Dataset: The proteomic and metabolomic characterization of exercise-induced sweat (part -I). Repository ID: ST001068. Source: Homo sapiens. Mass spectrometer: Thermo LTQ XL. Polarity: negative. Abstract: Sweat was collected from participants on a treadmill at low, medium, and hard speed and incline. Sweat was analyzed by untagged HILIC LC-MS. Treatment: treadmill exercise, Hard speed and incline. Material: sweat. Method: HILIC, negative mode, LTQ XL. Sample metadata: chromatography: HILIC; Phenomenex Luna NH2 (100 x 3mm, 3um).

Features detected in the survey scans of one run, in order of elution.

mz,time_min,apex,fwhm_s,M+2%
118.051,9.89,1.6e4,2,-
118.051,10.12,1.6e4,4,-
129.056,10.62,1.6e4,2,-
118.051,11.10,1.5e4,3,-
148.052,11.31,1.5e4,1,-
122.037,11.44,1.5e4,2,-
118.051,11.63,1.4e4,1,-
120.057,11.65,1.5e4,2,-
120.057,11.73,1.5e4,2,-
186.783,11.82,1.6e4,2,-
120.057,11.82,1.6e4,2,-
125.036,11.91,1.6e4,2,-
134.036,11.92,1.5e4,3,-
140.986,12.53,1.7e4,5,-
115.040,12.86,1.5e4,2,-
101.025,12.91,1.5e4,2,-
